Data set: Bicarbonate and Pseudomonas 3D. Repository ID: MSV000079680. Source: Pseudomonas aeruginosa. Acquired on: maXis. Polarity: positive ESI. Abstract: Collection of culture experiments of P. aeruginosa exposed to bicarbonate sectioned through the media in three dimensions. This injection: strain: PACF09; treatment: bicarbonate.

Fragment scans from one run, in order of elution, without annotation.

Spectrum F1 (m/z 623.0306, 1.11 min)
strong (>30%): 125.991 135.026 168.000 191.955 209.951 246.913 247.922 267.941 274.930 302.086 330.945 392.764 393.978 398.267 415.981 427.883 470.255 477.990 479.007 492.112 498.039 504.157 538.002 540.003 540.060 547.230 558.005 558.038 559.020 620.221 620.949 623.029
medium (5-30%): 77.904 373.314 538.099 586.414

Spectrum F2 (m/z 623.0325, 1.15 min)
strong (>30%): 95.087 137.989 204.978 205.969 212.916 248.925 287.941 290.937 293.935 301.152 331.972 341.228 349.956 379.902 393.970 394.971 395.973 411.985 414.976 415.982 416.853 443.947 451.708 467.066 477.995 478.974 498.935 510.896 523.804 532.309 537.891 540.009 558.017 559.010 571.815 623.029

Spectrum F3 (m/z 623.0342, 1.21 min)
strong (>30%): 99.118 151.045 289.938 330.063 393.966 413.985 431.022 475.967 540.010 558.011 565.156 620.256 623.037
medium (5-30%): 255.981 257.108 274.927 295.211 303.216 308.887 331.956 333.245 336.942 337.190 391.976 435.001 455.968 468.047 476.001 477.990 494.823 496.005 498.962 541.002 606.134 619.890 620.429

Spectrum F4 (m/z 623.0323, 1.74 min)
strong (>30%): 306.910 393.981 436.752 477.981 540.017 558.007 623.027
medium (5-30%): 173.078 226.821 268.951 290.931 292.904 311.941 349.176 353.020 373.168 373.971 392.839 392.914 412.740 455.981 456.988 464.137 469.937 475.980 477.018 478.985 495.987 508.895 519.981 549.032 558.048 558.081 566.717 601.831 616.855

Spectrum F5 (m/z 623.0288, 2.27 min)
strong (>30%): 113.027 125.998 136.062 152.053 203.972 207.951 208.103 215.004 288.927 291.117 292.924 311.180 311.938 323.216 329.958 329.998 343.214 350.098 350.950 353.969 373.966 390.915 415.981 433.982 455.990 463.033 476.002 477.995 479.151 483.210 494.594 517.776 540.004 540.093 555.740 623.029

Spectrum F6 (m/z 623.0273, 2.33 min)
strong (>30%): 135.125 184.970 188.071 320.911 332.719 352.023 429.080 450.345 475.991 477.546 489.716 532.809 540.000 623.030
medium (5-30%): 226.970 248.969 311.000 311.954 332.947 335.881 350.842 358.926 371.189 393.978 433.083 462.853 467.793 471.998 477.003 477.996 510.191 538.763 557.991 558.022 607.505 620.667

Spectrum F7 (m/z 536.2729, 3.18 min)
strong (>30%): 185.090 284.158
medium (5-30%): 110.061 120.082 121.084 157.094 157.119 161.917 169.136 182.808 186.093 187.098 197.131 200.106 219.144 233.060 242.076 253.113 263.067 266.150 267.156 272.122 288.214 298.111 308.869 328.962 339.182 351.750 375.660 381.795 395.933 410.010 431.242 453.763 517.138 536.272

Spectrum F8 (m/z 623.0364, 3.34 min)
strong (>30%): 110.069 135.012 155.085 187.108 236.083 285.148 310.027 324.024 324.246 330.970 335.000 336.063 376.451 377.033 383.086 393.178 409.110 411.042 457.171 457.974 460.965 475.035 477.978 481.813 526.752 539.622 539.998 557.241 558.010 567.796 618.921 623.035
medium (5-30%): 269.933 414.766 441.509 547.245

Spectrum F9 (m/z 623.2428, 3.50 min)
strong (>30%): 113.057 136.081 163.796 166.084 171.085 193.064 197.073 226.160 232.093 235.098 290.009 295.133 300.150 354.987 371.155 384.141 411.042 441.154 443.278 445.037 474.805 484.960 487.015 501.238 505.144 515.616 537.716 563.159 579.302 588.196 608.211 619.247 621.688
medium (5-30%): 367.876 474.294 508.787

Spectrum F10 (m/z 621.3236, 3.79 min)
strong (>30%): 197.059 213.099 225.079 228.170 232.014 237.052 237.101 246.148 252.990 256.079 286.129 287.155 291.157 301.225 316.950 333.027 338.919 351.952 352.851 365.896 383.105 406.226 407.948 415.970 436.956 438.815 449.957 476.002 477.924 478.977 484.513 540.001 541.045 541.553 554.330 558.221

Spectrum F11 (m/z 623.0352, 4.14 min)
strong (>30%): 167.998 184.154 234.172 274.123 351.959 354.017 370.986 394.779 447.212 499.770 540.003 540.471 565.189 594.431
medium (5-30%): 152.053 225.932 227.135 262.126 301.974 303.132 331.954 343.181 354.874 383.121 418.868 422.689 436.818 447.153 455.972 475.199 477.985 484.014 525.662 549.972 562.946 565.955

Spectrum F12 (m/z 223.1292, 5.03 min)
strong (>30%): 179.060
medium (5-30%): 84.955 125.038 128.050 151.052 152.053 153.046 170.063 171.015 171.058 180.008 180.058 184.943 197.066 207.054 208.052 221.103

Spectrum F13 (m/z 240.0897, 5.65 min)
strong (>30%): 179.063 180.068 193.078 194.082 195.091
medium (5-30%): 83.048 86.009 107.052 110.985 118.920 132.989 136.933 139.053 143.976 149.089 152.951 153.055 154.072 167.075 168.082 169.002 170.078 171.052 181.065 183.055 184.077 192.064 192.898 193.894 196.093 198.093 208.057 210.110 211.070 225.058 227.081

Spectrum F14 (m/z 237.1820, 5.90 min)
strong (>30%): 168.068 193.075 194.084
medium (5-30%): 91.054 93.072 98.989 116.048 117.056 118.920 123.082 128.061 134.945 136.085 136.928 143.069 153.054 154.067 165.073 166.097 167.074 174.088 179.059 180.072 181.073 191.043 192.069 192.093 193.003 195.092 195.165 196.092 196.114 206.089 207.050 208.097 226.072

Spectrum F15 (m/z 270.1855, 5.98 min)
strong (>30%): 105.034 158.060 159.067 172.076 184.072 196.078 210.090 270.182
medium (5-30%): 91.056 97.997 101.081 105.064 107.089 115.052 130.071 145.052 148.086 157.052 162.046 163.042 165.066 168.085 170.914 181.098 183.066 183.104 184.114 185.076 195.066 198.091 199.099 209.085 211.073 211.096 224.099 235.250

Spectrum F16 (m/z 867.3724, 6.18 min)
strong (>30%): 453.167
medium (5-30%): 454.171 455.166
weak (<5%): 456.170

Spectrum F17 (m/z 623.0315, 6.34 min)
strong (>30%): 137.064 198.051 224.021 233.060 246.913 247.113 248.001 248.057 255.186 282.115 286.132 296.894 296.986 320.164 325.364 335.251 335.772 353.191 354.152 354.878 383.234 394.239 413.277 415.912 437.193 484.395 506.096 506.982 515.106 531.970 540.037 565.029 587.281 594.122 598.821 623.023

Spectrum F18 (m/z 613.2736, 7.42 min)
strong (>30%): 301.140 335.126
medium (5-30%): 82.941 167.059 251.065 255.224 282.022 288.791 302.159 332.212 333.020 335.249 336.129 337.109 337.170 339.154 359.201 383.214
weak (<5%): 142.944 231.101 233.133 261.123 284.155 289.216 301.211 303.143 308.224 314.322 319.225 331.169 333.194 333.240 335.220 343.133 431.319 526.291

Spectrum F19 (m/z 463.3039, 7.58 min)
strong (>30%): 463.302
medium (5-30%): 108.043 112.047 139.021 149.014 156.082 174.960 183.107 199.096 204.927 215.089 236.976 252.141 253.126 276.194 276.891 289.863 297.854 298.262 301.142 318.190 329.204 338.378 345.239 353.046 353.203 377.188 379.965 383.160 392.276 401.152 416.176 418.332 440.265 460.330 461.294

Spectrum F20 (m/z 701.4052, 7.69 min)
strong (>30%): 184.072 701.407
medium (5-30%): 86.095 117.850 124.996 140.071 149.143 161.978 163.154 164.158 185.076 211.131 239.166 252.134 265.144 265.254 277.146 294.136 315.105 324.217 327.238 332.161 341.192 357.189 359.269 363.242 377.072 390.299 395.246 401.252 409.294 411.086 447.229 457.230 503.216 597.333

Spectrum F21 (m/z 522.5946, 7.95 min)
strong (>30%): 522.591
medium (5-30%): 90.978 97.070 142.948 160.975 191.078 211.079 221.009 227.204 232.138 235.076 237.123 242.189 249.145 264.276 266.891 271.182 271.300 272.070 275.207 290.148 291.195 293.166 317.208 335.240 337.139 350.302 355.062 383.176 417.145 429.245 444.148 463.315 474.086 506.353 516.569

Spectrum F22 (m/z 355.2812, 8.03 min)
strong (>30%): 100.048 149.106 159.070 172.073 173.082 186.091 355.279
medium (5-30%): 95.083 97.066 97.100 101.041 105.029 107.081 109.106 117.074 130.062 137.098 148.091 151.113 167.074 173.010 174.065 184.073 190.101 191.144 206.126 213.133 214.125 230.147 231.104 257.270 272.234 276.157 277.133 313.231 326.246

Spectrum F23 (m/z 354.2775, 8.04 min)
strong (>30%): 354.279
medium (5-30%): 96.074 124.082 124.120 125.001 129.069 133.106 134.002 147.111 148.084 156.148 158.063 160.066 160.108 161.209 172.076 173.076 174.992 184.073 187.090 199.101 200.104 208.003 210.190 214.122 228.133 236.089 264.266 278.849 281.111 285.225 310.335 320.154 324.328 325.324 340.373

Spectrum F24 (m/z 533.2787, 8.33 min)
strong (>30%): 533.280
medium (5-30%): 121.062 130.044 132.103 139.145 147.050 148.081 149.024 184.070 206.092 213.166 243.088 259.135 265.263 277.202 291.228 301.149 302.257 303.174 308.199 321.171 323.316 334.152 363.258 364.354 369.219 382.238 383.171 393.674 405.118 433.173 457.354 489.399 513.406
weak (<5%): 159.071 355.219

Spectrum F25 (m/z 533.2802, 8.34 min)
strong (>30%): 533.279
medium (5-30%): 62.089 125.132 127.877 144.105 182.089 199.073 239.143 251.157 257.111 280.112 287.243 288.194 293.179 307.220 319.259 321.252 347.273 369.206 370.340 375.314 395.301 401.172 405.131 433.141 434.216 435.333 435.370 457.351 492.016 531.387
weak (<5%): 279.089 323.202 331.198 381.093 393.277

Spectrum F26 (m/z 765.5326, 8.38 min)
strong (>30%): 184.075 765.531
medium (5-30%): 90.056 91.052 125.092 128.084 134.088 178.117 179.031 185.077 186.079 191.032 254.083 257.089 339.293 341.311 347.252 351.245 363.154 378.328 395.251 395.330 471.154 476.324 496.755 499.341 503.190 587.523 587.971 625.513 625.551 628.567 706.119 725.477 744.581 763.419

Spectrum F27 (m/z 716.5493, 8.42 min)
strong (>30%): 184.072 577.516 578.526
medium (5-30%): 113.134 117.091 127.118 133.082 135.118 149.131 153.163 177.106 185.075 198.961 221.131 239.227 248.261 259.132 273.196 336.220 346.233 347.251 353.165 374.440 375.302 377.303 378.332 379.341 389.248 391.278 405.255 406.300 421.130 522.913 573.299 577.428 633.453

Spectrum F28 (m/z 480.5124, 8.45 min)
strong (>30%): 256.260 480.516
medium (5-30%): 121.104 127.085 141.062 141.105 147.115 166.099 184.071 185.102 192.962 213.073 213.125 215.173 221.115 223.106 226.249 229.141 254.307 257.257 268.306 270.328 284.293 286.317 289.200 290.060 340.366 345.050 350.209 352.228 399.318 401.108 407.278 423.220 438.449 466.366

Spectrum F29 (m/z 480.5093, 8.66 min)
strong (>30%): 480.513
medium (5-30%): 93.064 105.070 111.119 116.106 135.118 158.155 164.041 172.166 184.073 202.198 215.056 216.183 228.235 254.290 256.263 256.292 257.254 259.273 272.276 282.305 283.174 284.289 321.338 322.198 409.282 415.271 417.364 423.155 439.331 441.300 464.524 465.353 477.385 478.310 478.363

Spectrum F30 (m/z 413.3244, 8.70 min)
strong (>30%): 413.322
medium (5-30%): 100.118 109.104 121.087 123.075 137.006 137.131 141.129 143.065 147.056 149.070 149.097 155.138 165.110 167.998 173.136 184.069 189.116 200.118 200.988 203.022 208.072 218.208 257.169 258.855 259.101 263.197 264.270 317.199 337.071 361.311 367.329 369.156 392.430 410.294 410.479
